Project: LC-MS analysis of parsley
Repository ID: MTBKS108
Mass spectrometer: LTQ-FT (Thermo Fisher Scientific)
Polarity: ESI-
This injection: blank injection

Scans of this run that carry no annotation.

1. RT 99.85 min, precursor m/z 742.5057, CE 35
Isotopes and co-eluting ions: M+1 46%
#mass	Height
412.332	100.0
695.935	4.3
697.653	5.5
724.538	11.0

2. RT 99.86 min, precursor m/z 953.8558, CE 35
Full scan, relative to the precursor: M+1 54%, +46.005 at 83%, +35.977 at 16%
#mass	Height
699.734	23.2
700.620	44.9
938.838	100.0

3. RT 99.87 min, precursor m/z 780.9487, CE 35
#mass	Height
331.074	4.4
713.440	5.2
736.632	24.8
746.766	4.6
762.562	100.0
763.423	6.1

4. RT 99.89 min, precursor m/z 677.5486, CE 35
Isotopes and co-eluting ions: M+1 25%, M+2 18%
#mass	Height
507.313	5.9
509.344	6.4
593.423	9.0
609.171	11.4
613.020	15.6
614.483	7.9
615.625	34.9
617.564	9.7
619.627	25.3
631.146	9.8
631.826	17.2
633.116	33.2
633.775	21.2
641.726	12.9
657.065	7.0
658.050	6.5
659.078	8.7
659.728	100.0

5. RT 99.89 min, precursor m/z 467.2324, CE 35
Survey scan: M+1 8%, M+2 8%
#mass	Height
423.421	4.5
449.292	100.0
450.224	20.6

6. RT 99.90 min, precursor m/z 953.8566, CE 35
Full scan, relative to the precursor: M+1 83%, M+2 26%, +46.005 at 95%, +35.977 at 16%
#mass	Height
699.786	38.2
700.580	90.0
938.328	17.6
938.998	100.0

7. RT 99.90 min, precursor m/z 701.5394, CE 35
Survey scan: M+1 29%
#mass	Height
446.411	6.0
447.351	71.2
448.384	13.2
655.383	4.2
682.499	6.3
683.529	100.0
684.703	57.6
685.628	86.0
686.519	48.9
701.544	19.6

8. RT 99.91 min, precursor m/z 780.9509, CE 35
#mass	Height
734.159	4.9
735.266	9.9
736.607	5.9
737.845	4.2
743.996	5.3
762.540	100.0
763.686	9.3
764.646	5.5

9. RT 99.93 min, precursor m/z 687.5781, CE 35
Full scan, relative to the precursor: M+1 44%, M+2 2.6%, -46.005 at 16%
#mass	Height
641.661	14.4
642.712	100.0
644.666	4.7
670.242	13.6
671.601	5.5

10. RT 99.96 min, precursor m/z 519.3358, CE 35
#mass	Height
265.172	14.0
475.456	41.0
476.360	16.4
500.726	12.9
501.375	100.0
502.506	53.1
503.448	43.5
504.436	18.2
511.276	7.0
513.143	4.2

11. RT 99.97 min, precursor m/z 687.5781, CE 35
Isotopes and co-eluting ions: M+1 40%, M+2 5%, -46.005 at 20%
#mass	Height
641.945	21.9
642.738	100.0
644.007	4.2
669.667	4.1
671.410	4.1

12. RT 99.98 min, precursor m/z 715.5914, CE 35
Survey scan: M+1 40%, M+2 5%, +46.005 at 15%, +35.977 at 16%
#mass	Height
461.352	42.4
699.581	100.0

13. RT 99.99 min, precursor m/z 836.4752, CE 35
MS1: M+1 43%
#mass	Height
790.500	100.0

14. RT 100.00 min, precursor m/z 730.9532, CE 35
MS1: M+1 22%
#mass	Height
281.067	21.7
331.096	58.9
369.228	16.3
381.064	21.5
419.206	20.7
433.090	15.4
505.572	23.0
640.433	19.7
670.604	30.8
683.843	45.4
684.590	27.0
686.711	26.7
687.724	43.7
712.400	100.0
713.159	59.4
713.953	43.4
714.667	18.2
715.584	66.1

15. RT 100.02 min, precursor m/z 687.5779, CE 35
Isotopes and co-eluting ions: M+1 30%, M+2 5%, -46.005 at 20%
#mass	Height
641.740	16.6
642.653	100.0
669.297	5.1
670.292	5.1
672.541	5.2

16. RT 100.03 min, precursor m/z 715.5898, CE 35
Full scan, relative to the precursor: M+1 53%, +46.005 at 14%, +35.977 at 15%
#mass	Height
461.417	46.6
697.453	4.2
699.615	100.0

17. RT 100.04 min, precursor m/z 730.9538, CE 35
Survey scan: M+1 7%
#mass	Height
269.040	26.7
281.033	36.9
331.123	58.1
380.998	69.8
431.067	28.7
481.146	18.3
643.625	13.6
658.863	13.2
668.664	22.9
671.075	25.9
684.373	59.1
685.236	19.3
686.645	25.8
687.741	45.3
710.720	62.8
712.493	46.7
713.508	100.0
714.765	30.3

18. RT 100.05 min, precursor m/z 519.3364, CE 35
#mass	Height
264.991	16.5
266.213	4.0
475.387	37.3
476.364	9.8
501.353	100.0
502.383	32.0
503.404	41.7
504.421	13.9

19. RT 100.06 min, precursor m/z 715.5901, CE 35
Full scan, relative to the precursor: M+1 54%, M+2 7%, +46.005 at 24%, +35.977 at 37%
#mass	Height
461.422	44.0
699.602	100.0

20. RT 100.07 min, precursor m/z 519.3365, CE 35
#mass	Height
265.106	13.6
475.316	42.2
476.426	9.2
501.395	100.0
502.500	37.6
503.332	43.5
504.480	16.7

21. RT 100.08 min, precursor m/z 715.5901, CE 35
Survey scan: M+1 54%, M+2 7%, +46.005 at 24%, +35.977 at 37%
#mass	Height
461.328	27.7
462.393	38.3
699.552	40.7
700.632	100.0

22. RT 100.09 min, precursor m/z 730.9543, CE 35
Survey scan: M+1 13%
#mass	Height
219.107	18.3
269.013	48.2
280.875	32.3
331.063	27.2
380.948	30.8
431.064	18.4
465.565	43.7
480.924	29.3
530.928	32.6
652.642	20.6
662.569	21.4
684.334	29.6
686.733	24.8
687.646	41.6
710.974	45.2
712.748	100.0
713.721	62.5
714.640	61.7

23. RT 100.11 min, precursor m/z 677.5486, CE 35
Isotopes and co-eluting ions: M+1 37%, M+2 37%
#mass	Height
391.163	7.5
547.383	10.7
563.514	17.9
589.282	9.2
591.483	19.1
605.224	7.6
617.403	51.4
618.982	23.8
619.757	18.6
620.820	10.2
621.498	15.3
633.475	8.4
634.579	22.6
635.422	35.0
643.209	26.3
645.396	12.1
660.649	33.2
661.607	100.0

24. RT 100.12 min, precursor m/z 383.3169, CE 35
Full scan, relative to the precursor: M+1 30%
#mass	Height
321.358	74.9
337.371	6.0
339.378	11.0
365.363	100.0

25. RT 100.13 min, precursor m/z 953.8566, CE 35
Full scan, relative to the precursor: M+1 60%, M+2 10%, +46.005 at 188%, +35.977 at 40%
#mass	Height
699.674	61.0
937.811	100.0

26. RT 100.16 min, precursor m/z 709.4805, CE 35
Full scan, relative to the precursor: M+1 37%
#mass	Height
279.210	100.0
280.237	20.4
447.303	12.5
691.586	6.8

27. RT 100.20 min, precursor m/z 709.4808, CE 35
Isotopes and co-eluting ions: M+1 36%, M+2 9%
#mass	Height
279.229	100.0
280.290	18.4
447.232	13.3
691.897	6.3

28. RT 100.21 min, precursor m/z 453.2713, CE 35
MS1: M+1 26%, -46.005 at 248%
#mass	Height
391.453	24.6
407.272	100.0
408.386	8.0
409.394	16.0
417.374	5.3
435.278	82.8

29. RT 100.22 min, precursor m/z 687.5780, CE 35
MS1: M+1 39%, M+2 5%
#mass	Height
439.358	5.2
601.626	8.0
603.596	8.8
605.195	21.7
609.975	6.0
613.236	4.7
624.905	7.5
627.725	13.8
629.126	5.3
629.769	6.8
631.450	15.7
642.706	41.3
643.663	100.0
645.527	39.2
647.504	5.4
653.214	8.9
671.547	50.0
673.572	9.2

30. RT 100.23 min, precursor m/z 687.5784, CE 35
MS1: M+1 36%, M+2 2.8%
#mass	Height
641.612	100.0
669.433	4.4

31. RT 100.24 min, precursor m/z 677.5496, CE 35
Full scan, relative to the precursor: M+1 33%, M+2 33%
#mass	Height
561.594	7.8
591.419	8.0
593.100	13.1
603.528	10.3
609.216	8.2
613.049	27.2
614.059	8.9
614.933	9.9
615.691	31.4
616.795	9.5
617.465	16.9
619.588	13.9
631.295	17.4
632.629	13.7
633.733	76.1
641.096	23.7
658.891	33.5
659.622	100.0

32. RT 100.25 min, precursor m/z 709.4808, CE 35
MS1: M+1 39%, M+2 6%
#mass	Height
279.267	100.0
447.225	13.5
691.607	6.3

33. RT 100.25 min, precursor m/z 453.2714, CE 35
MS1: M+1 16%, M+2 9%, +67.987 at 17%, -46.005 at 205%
#mass	Height
391.465	30.1
407.390	100.0
409.130	20.6
434.794	11.2
435.449	53.6

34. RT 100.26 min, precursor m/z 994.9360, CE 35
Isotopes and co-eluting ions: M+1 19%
#mass	Height
564.532	14.0
574.467	16.2
651.564	19.1
664.340	18.2
666.182	16.9
680.264	34.2
723.272	33.1
753.376	35.3
877.072	19.8
894.812	19.3
934.961	21.4
948.818	28.3
950.780	44.8
960.677	62.3
961.735	18.2
962.707	25.2
974.809	99.8
976.850	100.0

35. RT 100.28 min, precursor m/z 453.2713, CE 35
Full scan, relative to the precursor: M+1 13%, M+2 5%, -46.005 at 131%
#mass	Height
391.482	23.4
407.326	100.0
408.442	4.3
409.423	14.2
417.343	4.1
434.730	8.8
435.382	49.5

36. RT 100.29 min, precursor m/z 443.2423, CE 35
#mass	Height
243.188	11.4
285.230	15.2
293.117	28.6
327.346	11.8
337.198	10.3
369.401	12.7
371.304	11.0
380.435	19.0
381.353	30.8
383.408	28.2
385.166	17.3
387.399	71.1
389.366	9.5
399.288	35.9
401.201	15.1
407.327	17.1
424.359	34.9
425.332	100.0

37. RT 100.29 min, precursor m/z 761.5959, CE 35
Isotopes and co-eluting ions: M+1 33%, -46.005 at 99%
#mass	Height
471.121	9.9
507.171	35.6
508.293	24.2
677.917	10.0
699.592	23.8
701.476	14.6
703.223	9.3
703.868	9.2
715.762	23.6
717.044	30.3
717.838	28.8
725.352	8.7
740.963	43.4
742.246	9.9
743.476	100.0
744.510	32.9
745.590	25.4
746.646	26.5

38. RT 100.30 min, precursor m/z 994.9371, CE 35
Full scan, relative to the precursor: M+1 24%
#mass	Height
385.460	32.1
475.351	10.4
506.730	10.8
522.374	13.9
600.741	11.4
629.705	13.4
696.405	16.2
719.456	11.9
732.537	12.8
733.815	15.1
778.729	11.5
930.982	54.5
950.666	13.4
955.245	18.1
961.860	9.8
974.731	100.0
975.385	32.2
977.404	55.4

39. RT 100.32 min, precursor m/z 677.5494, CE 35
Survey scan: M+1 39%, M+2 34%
#mass	Height
465.721	8.2
549.697	5.4
589.276	10.5
593.138	14.2
603.434	5.0
605.593	7.6
613.051	20.0
615.500	54.9
617.441	9.0
619.574	12.3
621.454	7.7
623.447	5.2
631.570	25.2
632.894	11.1
633.759	40.8
641.080	7.1
649.482	6.2
659.519	100.0

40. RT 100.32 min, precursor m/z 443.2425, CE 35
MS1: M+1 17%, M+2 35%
#mass	Height
293.033	30.8
313.197	9.2
341.311	12.6
353.328	10.8
355.307	30.3
367.152	10.4
371.400	8.2
381.394	26.7
382.382	37.7
383.389	29.8
387.424	100.0
389.442	21.9
396.994	25.3
399.323	64.6
407.213	32.4
413.417	13.1
415.127	10.3
425.499	98.7

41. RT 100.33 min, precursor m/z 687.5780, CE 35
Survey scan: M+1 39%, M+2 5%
#mass	Height
591.671	5.2
604.971	28.0
609.801	5.5
615.522	4.5
618.874	5.7
627.754	10.5
629.628	9.7
633.619	5.5
642.724	25.0
643.581	100.0
645.345	19.6
646.018	7.1
653.079	8.4
661.630	9.2
670.514	4.8
671.535	46.6
672.359	7.9
673.100	7.6

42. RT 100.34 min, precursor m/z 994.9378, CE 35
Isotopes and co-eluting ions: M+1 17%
#mass	Height
361.225	21.2
514.611	14.8
537.624	17.7
607.290	14.8
632.023	32.3
723.179	32.8
786.565	30.2
804.019	31.6
929.225	23.3
931.075	14.7
933.684	34.4
948.538	47.2
950.588	24.1
951.579	14.8
974.744	49.7
976.578	100.0
977.667	28.1
988.593	36.1

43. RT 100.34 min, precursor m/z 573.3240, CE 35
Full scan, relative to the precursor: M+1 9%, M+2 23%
#mass	Height
519.398	100.0
555.434	5.1

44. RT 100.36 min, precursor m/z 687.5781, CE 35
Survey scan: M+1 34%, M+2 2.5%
#mass	Height
641.951	46.0
642.669	100.0
670.021	10.1
670.712	4.9
672.641	5.7

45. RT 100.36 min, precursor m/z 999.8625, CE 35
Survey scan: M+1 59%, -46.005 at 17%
#mass	Height
452.951	14.1
511.201	6.8
545.859	23.0
577.449	10.6
636.619	10.5
698.115	15.9
713.624	7.2
733.437	7.5
772.616	17.2
814.820	13.6
815.775	10.1
837.751	14.7
939.589	6.8
963.566	18.2
979.573	6.8
981.395	100.0
982.484	56.1
998.343	11.3

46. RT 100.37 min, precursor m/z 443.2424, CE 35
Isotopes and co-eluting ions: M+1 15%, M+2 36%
#mass	Height
293.143	19.8
297.358	18.8
339.390	13.4
353.278	12.7
355.332	11.2
369.424	10.7
380.386	20.5
381.391	27.3
382.470	46.6
383.349	45.4
387.379	100.0
389.439	17.4
397.491	17.2
399.351	59.9
407.369	14.9
409.441	16.0
424.367	42.5
425.397	97.6

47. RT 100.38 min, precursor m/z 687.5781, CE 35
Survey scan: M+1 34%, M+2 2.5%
#mass	Height
383.101	5.4
559.198	6.2
582.022	8.8
605.027	50.7
607.421	6.2
627.830	6.7
629.409	12.8
631.684	5.3
642.776	20.8
643.668	100.0
645.392	53.8
653.003	8.4
661.180	7.5
661.866	8.3
670.171	5.6
671.432	29.8
673.195	7.0
673.967	5.5

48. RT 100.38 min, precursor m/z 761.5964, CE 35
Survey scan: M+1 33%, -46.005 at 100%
#mass	Height
431.379	12.8
507.269	58.5
508.344	17.6
673.392	13.1
687.398	10.5
693.468	12.5
699.732	18.7
702.067	15.8
715.608	22.9
717.557	40.1
725.289	16.7
729.304	11.7
740.973	20.8
742.804	16.9
743.591	100.0
744.530	39.2
745.648	45.2
746.709	26.3

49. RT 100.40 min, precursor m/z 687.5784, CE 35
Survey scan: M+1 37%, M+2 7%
#mass	Height
641.593	24.2
642.743	100.0
670.497	4.7

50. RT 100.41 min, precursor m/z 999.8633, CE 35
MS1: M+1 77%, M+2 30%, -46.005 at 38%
#mass	Height
339.208	7.0
491.657	10.8
615.493	7.8
669.350	20.8
796.956	7.0
854.211	12.9
857.854	6.8
883.978	10.9
885.815	10.0
900.894	11.4
903.375	9.3
909.528	8.5
917.127	8.0
939.302	8.6
952.972	22.7
978.376	13.4
981.485	100.0
982.435	50.5

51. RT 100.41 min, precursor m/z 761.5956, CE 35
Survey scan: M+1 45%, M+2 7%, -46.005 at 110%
#mass	Height
507.273	44.2
508.428	23.1
509.337	12.4
677.494	11.3
697.966	10.8
699.679	31.2
701.577	15.2
703.682	11.8
715.539	10.6
717.749	88.7
720.981	11.5
725.464	43.8
733.506	11.6
740.890	35.6
743.408	100.0
744.350	33.8
745.657	41.7
746.583	44.6

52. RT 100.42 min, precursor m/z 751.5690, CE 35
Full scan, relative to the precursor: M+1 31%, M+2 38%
#mass	Height
481.174	28.5
497.510	13.8
565.636	16.4
635.692	12.5
667.749	14.8
689.671	15.6
691.296	31.3
693.036	19.3
693.718	16.5
705.561	44.4
706.805	14.2
707.678	19.6
715.487	100.0
717.612	36.2
730.907	51.2
732.827	60.0
733.728	66.1
736.496	23.7

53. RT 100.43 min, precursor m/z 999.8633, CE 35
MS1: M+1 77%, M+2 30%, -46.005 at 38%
#mass	Height
335.360	19.0
365.318	17.0
455.311	24.6
532.878	24.4
631.454	13.2
657.567	14.0
670.246	13.0
671.307	21.0
767.090	17.9
773.874	15.1
895.664	26.3
941.346	11.5
955.064	43.4
958.110	9.6
962.030	21.4
965.784	19.7
983.402	100.0
997.807	17.9

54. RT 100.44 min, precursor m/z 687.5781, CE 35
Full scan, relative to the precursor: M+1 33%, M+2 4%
#mass	Height
641.752	18.0
642.611	100.0
670.341	4.3

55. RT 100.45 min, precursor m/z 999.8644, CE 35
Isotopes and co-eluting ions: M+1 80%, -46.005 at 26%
#mass	Height
503.538	8.9
612.751	5.9
645.141	6.3
668.279	14.4
669.812	7.4
757.788	6.5
760.509	4.4
793.181	4.4
795.573	7.7
811.892	5.8
856.308	4.7
939.229	5.2
953.841	4.7
964.818	6.0
966.644	11.0
976.669	6.0
981.425	100.0
982.443	53.6

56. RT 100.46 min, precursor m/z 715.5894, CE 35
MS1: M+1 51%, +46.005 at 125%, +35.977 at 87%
#mass	Height
461.342	39.9
669.532	5.2
699.587	100.0

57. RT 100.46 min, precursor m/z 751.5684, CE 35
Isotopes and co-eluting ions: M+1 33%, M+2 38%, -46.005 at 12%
#mass	Height
605.866	11.9
621.723	13.3
627.000	10.2
647.410	11.6
683.257	13.5
689.339	20.1
691.676	36.3
693.098	18.4
705.666	27.5
707.731	24.0
713.386	9.5
715.304	100.0
717.276	15.9
730.971	39.7
732.170	12.5
733.047	91.7
733.692	57.8
736.574	17.9

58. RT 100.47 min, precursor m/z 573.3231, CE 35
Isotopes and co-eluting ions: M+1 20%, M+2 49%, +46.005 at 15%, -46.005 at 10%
#mass	Height
519.479	100.0

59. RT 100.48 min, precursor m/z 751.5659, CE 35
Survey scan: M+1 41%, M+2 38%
#mass	Height
493.336	9.7
497.506	10.3
523.348	14.3
609.445	11.3
621.487	11.9
661.705	10.1
689.567	18.1
690.960	17.5
691.727	35.1
693.268	14.4
705.242	11.2
707.551	12.1
715.001	13.7
715.634	34.3
717.824	16.1
731.079	32.0
732.559	35.8
733.655	100.0

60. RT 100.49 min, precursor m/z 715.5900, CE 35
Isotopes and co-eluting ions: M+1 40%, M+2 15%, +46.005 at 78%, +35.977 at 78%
#mass	Height
461.436	45.1
699.564	100.0

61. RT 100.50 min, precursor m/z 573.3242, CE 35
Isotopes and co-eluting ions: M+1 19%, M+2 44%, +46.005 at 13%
#mass	Height
519.434	100.0
555.153	8.3

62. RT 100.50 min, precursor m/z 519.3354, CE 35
#mass	Height
265.078	14.4
463.322	6.7
475.338	34.7
476.407	12.0
501.377	100.0
502.414	35.0
503.402	37.3
504.426	15.8

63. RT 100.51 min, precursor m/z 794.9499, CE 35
#mass	Height
464.172	5.8
730.923	80.2
748.431	100.0
776.358	4.1

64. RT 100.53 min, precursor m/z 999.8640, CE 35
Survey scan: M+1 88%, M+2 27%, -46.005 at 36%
#mass	Height
534.714	11.6
540.685	29.5
542.319	22.3
679.544	12.9
713.479	23.8
755.633	8.9
792.098	23.6
794.401	23.4
805.804	14.3
826.865	11.2
847.666	32.1
888.539	16.7
912.720	19.4
940.541	21.2
981.349	18.5
982.055	49.5
983.404	100.0
985.646	11.2

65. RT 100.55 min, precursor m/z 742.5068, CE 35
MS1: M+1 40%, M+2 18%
#mass	Height
412.346	100.0
723.647	5.7
724.650	10.9

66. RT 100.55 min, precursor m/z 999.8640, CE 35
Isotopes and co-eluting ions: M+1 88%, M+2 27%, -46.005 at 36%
#mass	Height
412.459	16.1
510.666	14.0
513.309	12.8
537.685	22.2
593.526	16.3
670.659	16.4
711.092	24.8
811.281	17.5
845.798	14.5
913.443	12.1
943.825	23.3
945.975	29.4
957.306	51.1
957.977	27.5
965.554	63.1
968.521	13.4
983.701	100.0
984.716	45.6

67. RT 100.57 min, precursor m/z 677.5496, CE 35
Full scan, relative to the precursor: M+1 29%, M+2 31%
#mass	Height
563.494	7.3
591.476	11.7
593.274	10.0
599.711	6.1
605.691	5.0
616.455	16.2
617.456	32.1
619.481	26.2
621.597	14.1
632.614	6.0
633.510	18.0
634.900	26.0
635.724	25.4
643.337	12.7
649.627	5.7
659.051	7.1
660.740	52.9
661.597	100.0

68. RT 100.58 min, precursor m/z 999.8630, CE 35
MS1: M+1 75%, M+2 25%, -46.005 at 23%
#mass	Height
466.527	5.5
662.585	4.3
668.288	6.3
670.154	4.9
685.544	7.2
746.360	6.4
755.202	10.8
814.514	6.7
899.850	5.5
926.063	4.3
927.755	6.3
940.417	20.3
964.551	4.6
982.575	100.0
983.563	40.5

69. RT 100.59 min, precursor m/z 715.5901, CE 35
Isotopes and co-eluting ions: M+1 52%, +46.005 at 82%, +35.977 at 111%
#mass	Height
461.355	39.7
699.665	100.0

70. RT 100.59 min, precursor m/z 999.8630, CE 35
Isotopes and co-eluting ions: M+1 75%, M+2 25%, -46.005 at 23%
#mass	Height
603.090	6.5
629.366	6.5
751.565	16.2
785.564	7.8
793.654	6.9
852.516	5.7
916.330	11.5
921.450	9.8
926.040	11.5
927.115	7.3
933.613	6.0
940.138	16.6
942.163	26.4
956.553	11.5
957.473	18.8
981.926	8.2
983.462	100.0
984.311	30.2

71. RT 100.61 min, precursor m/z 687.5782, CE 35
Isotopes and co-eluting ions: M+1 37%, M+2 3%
#mass	Height
641.588	100.0
669.415	4.3

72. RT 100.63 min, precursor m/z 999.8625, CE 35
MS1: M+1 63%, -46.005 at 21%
#mass	Height
537.412	20.9
538.303	25.8
555.602	16.3
610.486	30.8
664.959	9.8
671.593	8.6
688.677	11.8
748.490	25.2
870.373	31.5
880.730	8.6
892.323	19.0
926.700	12.4
939.562	6.2
940.908	7.5
965.370	23.2
982.324	100.0
983.466	94.5
985.665	15.0

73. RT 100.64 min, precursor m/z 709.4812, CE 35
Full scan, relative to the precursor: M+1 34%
#mass	Height
279.197	100.0
280.327	19.7
447.285	12.4
691.591	6.7

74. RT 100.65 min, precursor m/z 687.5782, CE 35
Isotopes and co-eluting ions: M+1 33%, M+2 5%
#mass	Height
641.646	100.0
